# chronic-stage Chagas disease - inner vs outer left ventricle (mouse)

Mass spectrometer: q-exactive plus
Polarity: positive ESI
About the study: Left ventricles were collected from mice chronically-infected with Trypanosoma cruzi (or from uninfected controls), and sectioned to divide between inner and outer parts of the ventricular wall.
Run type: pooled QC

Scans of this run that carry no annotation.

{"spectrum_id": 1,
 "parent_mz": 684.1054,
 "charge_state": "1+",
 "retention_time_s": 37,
 "masses": [60.056,231.006,439.022],
 "heights": [769,913,999]}

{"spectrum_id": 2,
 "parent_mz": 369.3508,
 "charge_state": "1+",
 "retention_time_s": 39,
 "masses": [55.055,57.071,67.055,69.070,71.086,79.055,81.070,83.086,91.054,93.070,95.086,97.102,105.070,107.086,109.101,119.085,121.101,123.117,133.101,135.117,147.117,149.132,161.132,175.148,189.163,215.180,243.210,369.350],
 "heights": [118,105,195,170,65,101,385,151,115,170,417,95,250,173,366,201,131,122,164,254,477,128,328,109,77,70,66,999]}

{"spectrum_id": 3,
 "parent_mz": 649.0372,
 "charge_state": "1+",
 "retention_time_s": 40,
 "masses": [231.006,232.009,233.001,439.022,440.026,441.020],
 "heights": [999,155,355,401,145,734]}

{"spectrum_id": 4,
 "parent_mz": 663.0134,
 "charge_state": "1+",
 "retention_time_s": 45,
 "masses": [231.006,246.980,439.022,454.996],
 "heights": [482,858,332,999]}

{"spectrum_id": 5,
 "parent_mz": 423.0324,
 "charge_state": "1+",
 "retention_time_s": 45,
 "masses": [62.982,103.013,132.987,147.002,231.006,236.998],
 "heights": [44,95,380,53,526,999]}

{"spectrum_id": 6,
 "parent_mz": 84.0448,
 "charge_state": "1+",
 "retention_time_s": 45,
 "masses": [56.050,84.045],
 "heights": [218,999]}

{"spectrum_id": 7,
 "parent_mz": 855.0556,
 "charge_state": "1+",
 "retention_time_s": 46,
 "masses": [231.006,439.022,647.039],
 "heights": [999,778,112]}

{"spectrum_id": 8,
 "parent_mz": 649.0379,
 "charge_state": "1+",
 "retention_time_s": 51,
 "masses": [231.006,232.009,233.001,439.022,440.025,441.020],
 "heights": [999,176,355,388,169,749]}

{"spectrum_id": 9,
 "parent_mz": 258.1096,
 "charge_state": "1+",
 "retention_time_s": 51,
 "masses": [60.081,86.097,104.107,125.000,184.073,258.110],
 "heights": [81,169,999,237,107,289]}

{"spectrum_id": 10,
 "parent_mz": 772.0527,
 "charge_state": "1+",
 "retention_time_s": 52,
 "masses": [169.986,231.006,378.002,439.022,586.020],
 "heights": [733,999,353,558,208]}

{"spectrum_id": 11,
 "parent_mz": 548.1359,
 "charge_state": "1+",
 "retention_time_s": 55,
 "masses": [90.055,132.077,136.048,154.058,169.986,231.006],
 "heights": [55,135,123,133,62,999]}

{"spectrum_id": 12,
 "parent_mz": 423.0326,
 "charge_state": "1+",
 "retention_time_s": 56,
 "masses": [62.982,103.013,132.987,231.006,236.998],
 "heights": [47,71,364,517,999]}

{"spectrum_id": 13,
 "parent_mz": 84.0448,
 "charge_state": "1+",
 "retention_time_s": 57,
 "masses": [56.050,84.045],
 "heights": [228,999]}

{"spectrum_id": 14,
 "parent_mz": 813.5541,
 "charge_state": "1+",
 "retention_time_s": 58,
 "masses": [169.985,231.006,232.009,378.002,439.022,440.025,586.017,647.040],
 "heights": [258,999,53,129,534,50,63,65]}

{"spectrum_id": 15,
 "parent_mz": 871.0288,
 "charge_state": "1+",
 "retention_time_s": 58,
 "masses": [231.006,246.980,439.022,454.996,647.040,663.013],
 "heights": [571,627,404,999,51,83]}

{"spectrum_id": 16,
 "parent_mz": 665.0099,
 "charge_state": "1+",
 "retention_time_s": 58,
 "masses": [231.006,232.009,233.002,246.980,247.983,248.977,439.021,441.020,454.996,455.998,456.994],
 "heights": [999,66,83,414,82,391,166,148,219,93,698]}

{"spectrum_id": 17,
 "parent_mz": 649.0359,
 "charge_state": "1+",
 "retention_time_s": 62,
 "masses": [231.006,232.009,233.001,439.022,440.026,441.020],
 "heights": [999,171,303,372,148,687]}

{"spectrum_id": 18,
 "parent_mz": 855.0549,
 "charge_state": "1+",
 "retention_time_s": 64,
 "masses": [231.006,439.022,647.039],
 "heights": [999,874,116]}

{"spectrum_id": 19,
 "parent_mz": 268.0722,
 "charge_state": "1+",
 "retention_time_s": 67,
 "masses": [60.056,60.081,136.062,137.046,263.044],
 "heights": [999,107,951,64,96]}

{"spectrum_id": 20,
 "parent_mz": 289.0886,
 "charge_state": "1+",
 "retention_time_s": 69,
 "masses": [62.930,70.020,103.956,105.070,121.966,171.014,186.010,202.005,231.083,265.966,289.089],
 "heights": [155,57,37,43,332,14,59,45,112,75,999]}

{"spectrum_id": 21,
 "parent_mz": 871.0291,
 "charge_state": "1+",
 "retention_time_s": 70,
 "masses": [231.006,246.980,439.022,454.996,647.040,663.010],
 "heights": [550,577,377,999,59,79]}

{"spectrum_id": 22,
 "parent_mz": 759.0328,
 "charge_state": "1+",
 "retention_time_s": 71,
 "masses": [89.060,133.086,231.006,246.980,439.022,454.996,647.036],
 "heights": [69,69,999,395,618,248,62]}

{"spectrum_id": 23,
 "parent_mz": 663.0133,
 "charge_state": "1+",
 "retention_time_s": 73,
 "masses": [231.006,246.979,439.022,454.996],
 "heights": [539,863,326,999]}

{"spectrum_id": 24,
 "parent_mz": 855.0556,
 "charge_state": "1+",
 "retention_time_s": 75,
 "masses": [231.006,439.022,647.038],
 "heights": [999,835,114]}

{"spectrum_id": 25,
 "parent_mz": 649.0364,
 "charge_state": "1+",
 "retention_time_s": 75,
 "masses": [231.006,232.009,233.001,439.022,440.025,441.020],
 "heights": [999,142,356,384,156,725]}

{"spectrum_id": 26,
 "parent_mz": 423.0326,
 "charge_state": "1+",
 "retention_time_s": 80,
 "masses": [62.982,103.013,132.987,231.006,236.998],
 "heights": [46,69,384,497,999]}

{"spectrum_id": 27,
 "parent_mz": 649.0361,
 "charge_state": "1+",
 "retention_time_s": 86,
 "masses": [231.006,232.009,233.001,439.022,440.026,441.020],
 "heights": [999,166,354,355,149,697]}

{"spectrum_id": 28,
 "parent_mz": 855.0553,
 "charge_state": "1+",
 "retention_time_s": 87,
 "masses": [231.006,439.022,647.039],
 "heights": [999,836,112]}

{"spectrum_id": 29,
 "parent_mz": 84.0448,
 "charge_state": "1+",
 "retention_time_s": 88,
 "masses": [56.050,84.045],
 "heights": [219,999]}

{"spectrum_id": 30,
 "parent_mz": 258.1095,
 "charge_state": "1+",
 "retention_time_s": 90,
 "masses": [60.081,86.097,104.107,125.000,184.073,258.109],
 "heights": [76,166,999,213,111,244]}

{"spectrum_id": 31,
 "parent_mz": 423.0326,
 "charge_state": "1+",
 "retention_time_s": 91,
 "masses": [62.982,103.013,132.987,231.006,236.998],
 "heights": [49,88,380,525,999]}

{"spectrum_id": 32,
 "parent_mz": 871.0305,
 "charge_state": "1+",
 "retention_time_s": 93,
 "masses": [231.006,246.980,439.022,454.996,647.037,663.011],
 "heights": [546,585,379,999,60,86]}

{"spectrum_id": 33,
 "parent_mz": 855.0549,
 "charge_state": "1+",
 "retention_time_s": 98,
 "masses": [231.006,439.022,647.039],
 "heights": [999,805,105]}

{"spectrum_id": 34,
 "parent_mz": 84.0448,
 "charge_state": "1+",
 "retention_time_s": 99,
 "masses": [56.050,84.045],
 "heights": [239,999]}

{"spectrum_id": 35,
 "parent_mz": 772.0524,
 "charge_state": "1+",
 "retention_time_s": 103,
 "masses": [169.986,231.006,378.002,439.022,586.019],
 "heights": [822,999,426,661,268]}

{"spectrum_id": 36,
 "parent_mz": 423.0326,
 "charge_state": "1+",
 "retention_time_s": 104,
 "masses": [62.982,103.013,132.987,231.006,236.998],
 "heights": [48,81,384,517,999]}

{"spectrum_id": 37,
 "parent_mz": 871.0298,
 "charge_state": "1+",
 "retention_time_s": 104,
 "masses": [231.006,246.980,439.022,454.996,647.038,663.012],
 "heights": [580,576,354,999,60,90]}

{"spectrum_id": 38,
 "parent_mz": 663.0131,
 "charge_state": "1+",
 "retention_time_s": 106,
 "masses": [231.006,246.980,439.022,454.996],
 "heights": [475,899,333,999]}

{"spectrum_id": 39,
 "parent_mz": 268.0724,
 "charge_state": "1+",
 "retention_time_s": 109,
 "masses": [60.056,60.081,136.062,263.043],
 "heights": [999,163,901,58]}

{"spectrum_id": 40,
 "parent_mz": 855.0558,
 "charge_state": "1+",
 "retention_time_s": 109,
 "masses": [231.006,439.022,647.039],
 "heights": [999,885,122]}

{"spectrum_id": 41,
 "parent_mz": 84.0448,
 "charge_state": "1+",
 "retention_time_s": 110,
 "masses": [56.050,84.045],
 "heights": [221,999]}

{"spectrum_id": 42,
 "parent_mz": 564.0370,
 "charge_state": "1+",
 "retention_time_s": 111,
 "masses": [169.986,231.006,378.002,439.022],
 "heights": [999,773,635,428]}

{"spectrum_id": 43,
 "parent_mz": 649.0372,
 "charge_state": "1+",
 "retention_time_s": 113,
 "masses": [231.006,232.009,233.001,439.022,440.025,441.020],
 "heights": [999,147,314,363,151,717]}

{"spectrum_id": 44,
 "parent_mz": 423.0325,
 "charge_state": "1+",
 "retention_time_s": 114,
 "masses": [62.982,103.013,132.987,231.006,236.998],
 "heights": [52,58,393,551,999]}

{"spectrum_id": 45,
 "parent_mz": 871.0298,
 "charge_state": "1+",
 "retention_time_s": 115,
 "masses": [231.006,246.980,439.022,454.996,647.038,663.013],
 "heights": [527,605,369,999,58,89]}

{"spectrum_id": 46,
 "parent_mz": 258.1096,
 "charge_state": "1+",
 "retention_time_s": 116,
 "masses": [60.081,86.097,104.107,125.000,184.073,258.109],
 "heights": [82,165,999,241,123,215]}

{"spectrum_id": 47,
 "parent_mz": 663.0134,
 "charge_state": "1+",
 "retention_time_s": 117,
 "masses": [231.006,246.980,439.022,454.996],
 "heights": [496,855,352,999]}

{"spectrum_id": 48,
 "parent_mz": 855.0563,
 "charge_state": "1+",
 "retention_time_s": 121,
 "masses": [231.006,439.022,647.039],
 "heights": [999,775,107]}

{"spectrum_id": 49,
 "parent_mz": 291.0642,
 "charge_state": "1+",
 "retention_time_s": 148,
 "masses": [105.070,121.065,179.055,181.071,197.066,199.081,227.021,245.032,250.037,263.043,268.048,286.058,291.064],
 "heights": [164,228,114,81,97,54,50,380,54,999,816,925,120]}

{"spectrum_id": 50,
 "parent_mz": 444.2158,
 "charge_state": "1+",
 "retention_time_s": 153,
 "masses": [77.009,91.054,165.039,211.998,357.157,362.160,373.152,375.168,380.173,398.183,403.189,421.200],
 "heights": [55,50,42,46,76,47,59,735,272,999,92,127]}

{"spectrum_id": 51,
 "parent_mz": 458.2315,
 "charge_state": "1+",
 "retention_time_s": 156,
 "masses": [77.009,91.055,165.039,211.998,369.157,371.172,387.168,389.183,394.188,412.199,417.204,435.215],
 "heights": [54,53,53,43,43,101,75,892,267,999,92,117]}
